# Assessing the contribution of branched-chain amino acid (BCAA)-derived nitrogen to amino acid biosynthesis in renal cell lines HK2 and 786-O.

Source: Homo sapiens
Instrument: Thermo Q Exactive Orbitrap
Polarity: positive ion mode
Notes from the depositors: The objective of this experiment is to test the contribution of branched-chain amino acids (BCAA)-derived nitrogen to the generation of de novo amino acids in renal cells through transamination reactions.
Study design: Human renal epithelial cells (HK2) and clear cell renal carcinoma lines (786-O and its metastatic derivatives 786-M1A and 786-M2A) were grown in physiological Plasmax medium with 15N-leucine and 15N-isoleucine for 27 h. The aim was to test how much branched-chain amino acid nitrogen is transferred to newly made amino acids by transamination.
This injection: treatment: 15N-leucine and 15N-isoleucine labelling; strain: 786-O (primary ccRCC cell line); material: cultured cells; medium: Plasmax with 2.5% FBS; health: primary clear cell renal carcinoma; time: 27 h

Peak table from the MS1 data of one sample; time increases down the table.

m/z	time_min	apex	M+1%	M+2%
148.028	10.68	2.3e5	-	-
542.066	10.70	1.2e6	28	-
145.097	10.70	8.4e5	-	-
130.065	10.70	6.7e5	-	-
212.127	10.70	6.1e5	-	-
386.190	10.70	4.3e5	-	-
524.056	10.70	3.1e5	-	-
384.547	10.70	2.7e5	-	-
80.049	10.70	2.7e5	-	-
407.231	10.70	2.5e5	-	-
81.044	10.70	2.1e5	-	-
468.388	10.70	1.9e5	-	-
130.010	10.70	1.8e5	-	-
131.062	10.70	1.1e5	-	-
136.061	10.73	9.4e5	-	-
249.191	10.73	7.4e5	-	-
191.110	10.73	4.5e5	-	-
171.039	10.73	3.8e5	-	-
360.144	10.73	3.5e5	-	-
215.093	10.73	3.4e5	-	-
193.021	10.73	3.2e5	-	-
130.035	10.73	3.1e5	-	-
350.275	10.73	2.8e5	-	-
203.113	10.73	2.7e5	-	-
116.070	10.75	1.4e6	-	-
198.052	10.75	1.1e6	-	-
139.017	10.75	1.1e6	-	-
686.095	10.75	7.0e5	44	-
213.093	10.75	5.9e5	-	-
196.080	10.75	5.6e5	-	-
320.035	10.75	4.2e5	-	-
356.184	10.75	4.2e5	-	-
202.154	10.75	3.2e5	-	-
195.002	10.75	2.7e5	-	-
254.018	10.75	2.6e5	-	-
476.057	10.75	1.8e5	-	-
117.067	10.75	1.8e5	-	-
244.165	10.77	5.1e5	13	-
424.361	10.77	2.3e5	-	-
245.149	10.77	2.1e5	-	-
139.050	10.77	1.7e5	-	-
280.091	10.79	4.8e5	-	-
251.053	10.79	2.5e5	-	-
169.058	10.79	2.3e5	-	-
249.095	10.79	2.2e5	-	-
137.058	10.79	2.2e5	-	-
220.165	10.79	1.6e5	-	-
129.065	10.79	1.6e5	-	-
175.107	10.79	1.5e5	-	-
212.133	10.79	1.1e5	-	-
449.131	10.81	1.2e6	14	-
315.157	10.81	9.9e5	14	-
272.171	10.81	7.4e5	16	-
88.075	10.81	6.6e5	-	-
270.147	10.81	3.7e5	-	-
260.026	10.81	3.2e5	-	-
344.064	10.81	3.1e5	-	-
112.050	10.81	3.0e5	-	-
423.181	10.81	1.9e5	-	-
212.076	10.81	1.7e5	-	-
212.011	10.81	1.7e5	-	-
97.039	10.81	1.6e5	-	-
367.163	10.81	1.4e5	-	-
471.113	10.81	1.4e5	-	-
408.367	10.81	1.4e5	-	-
401.193	10.81	1.3e5	-	-
237.169	10.81	1.3e5	-	-
438.200	10.81	1.2e5	-	-
243.278	10.81	1.2e5	-	-
225.122	10.81	1.2e5	-	-
349.066	10.81	1.1e5	-	-
143.117	10.81	1.1e5	-	-
342.201	10.83	1.6e5	-	-
432.067	10.83	1.5e5	-	-
230.149	10.83	1.4e5	-	-
111.074	10.83	1.2e5	-	-
311.090	10.83	1.1e5	-	-
214.005	10.83	1.1e5	-	-
333.167	10.85	2.4e5	-	-
237.195	10.85	1.5e5	-	-
242.059	10.85	1.4e5	-	-
212.078	10.87	1.5e5	-	-
347.042	10.87	1.4e5	-	-
132.065	10.87	1.1e5	-	-
143.081	10.87	1.1e5	-	-
322.153	10.89	1.5e5	-	-
157.073	10.89	1.5e5	-	-
212.181	10.89	1.4e5	-	-
86.096	10.89	1.4e5	-	-
198.037	10.89	1.1e5	-	-
212.122	10.89	1.1e5	-	-
195.122	10.91	3.1e5	-	-
212.111	10.91	1.5e5	-	-
161.164	10.91	1.4e5	-	-
95.060	10.91	1.2e5	-	-
150.026	10.91	1.1e5	-	-
89.036	10.93	2.6e5	-	-
219.097	10.93	2.5e5	-	-
179.005	10.93	2.2e5	-	-
333.176	10.93	2.2e5	-	-
275.134	10.93	1.9e5	-	-
237.910	10.93	1.9e5	-	-
526.429	10.93	1.8e5	-	-
242.076	10.93	1.8e5	-	-
306.180	10.93	1.7e5	-	-
157.060	10.93	1.7e5	-	-
117.031	10.93	1.4e5	-	-
98.060	10.93	1.4e5	-	-
89.059	10.93	1.1e5	-	-
145.979	10.93	1.1e5	-	-
246.132	10.93	1.1e5	-	-
245.185	10.93	1.1e5	-	-
200.102	10.96	9.6e5	-	-
162.075	10.96	9.5e5	-	-
88.039	10.96	9.4e5	-	-
177.100	10.96	7.9e5	-	-
387.189	10.96	7.8e5	19	-
115.086	10.96	5.0e5	-	-
133.097	10.96	4.2e5	-	-
116.034	10.96	4.1e5	-	-
141.065	10.96	2.1e5	-	-
130.097	10.96	2.1e5	-	-
351.197	10.96	2.1e5	-	-
193.133	10.96	1.6e5	-	-
164.091	10.96	1.3e5	-	-
275.257	10.96	1.2e5	-	-
156.101	10.96	1.1e5	-	-
178.008	10.98	7.8e5	-	-
114.055	10.98	3.9e5	-	-
144.065	10.98	2.9e5	-	-
240.169	10.98	1.9e5	-	-
334.024	10.98	1.5e5	-	-
220.066	10.98	1.4e5	-	-
175.071	10.98	1.4e5	-	-
254.044	10.98	1.2e5	-	-
142.116	10.98	1.1e5	-	-
90.091	11.00	5.9e5	-	-
160.073	11.00	2.3e5	-	-
333.027	11.00	2.0e5	-	-
142.122	11.00	1.5e5	-	-
161.091	11.00	1.3e5	-	-
278.206	11.00	1.2e5	-	-
189.178	11.00	1.2e5	-	-
245.112	11.02	1.1e6	12	-
98.984	11.02	6.9e5	-	-
373.179	11.02	3.4e5	-	-
246.155	11.02	2.8e5	-	-
158.092	11.02	1.8e5	-	-
283.164	11.02	1.2e5	-	-
246.109	11.04	4.0e5	-	-
400.243	11.04	2.1e5	-	-
391.192	11.04	1.9e5	-	-
199.081	11.04	1.8e5	-	-
160.096	11.04	1.6e5	-	-
198.185	11.04	1.5e5	-	-
111.055	11.04	1.4e5	-	-
391.161	11.04	1.3e5	-	-
168.122	11.04	1.1e5	-	-
228.268	11.04	1.1e5	-	-
260.185	11.04	1.1e5	-	-
176.076	11.04	1.1e5	-	-
228.122	11.04	1.1e5	-	-
409.171	11.06	1.1e6	14	-
285.118	11.06	3.5e5	-	-
360.149	11.06	1.8e5	-	-
173.091	11.06	1.3e5	-	-
192.032	11.08	5.0e5	-	-
193.143	11.08	3.2e5	-	-
394.351	11.08	2.5e5	-	-
189.115	11.08	2.3e5	-	-
131.117	11.08	1.9e5	-	-
570.455	11.08	1.3e5	-	-
109.064	11.08	1.1e5	-	-
180.101	11.08	1.1e5	-	-
102.091	11.10	1.0e6	-	-
260.232	11.10	6.7e5	-	-
156.041	11.10	5.0e5	-	-
220.201	11.10	4.5e5	-	-
131.121	11.10	2.3e5	-	-
138.127	11.10	1.8e5	-	-
199.180	11.10	1.7e5	-	-
166.097	11.10	1.6e5	-	-
261.107	11.10	1.6e5	-	-
264.158	11.10	1.5e5	-	-
199.990	11.10	1.5e5	-	-
412.111	11.10	1.4e5	-	-
125.090	11.10	1.1e5	-	-
159.149	11.12	4.2e5	-	-
129.138	11.12	1.1e5	-	-
98.984	11.15	7.5e5	-	-
148.096	11.15	1.6e5	-	-
345.104	11.15	1.5e5	-	-
212.080	11.15	1.3e5	-	-
134.081	11.15	1.2e5	-	-
214.006	11.15	1.0e5	-	-
130.620	11.17	1.3e6	-	-
184.054	11.17	1.4e5	-	-
234.087	11.17	1.3e5	-	-
123.084	11.17	1.2e5	-	-
381.078	11.17	1.0e5	-	-
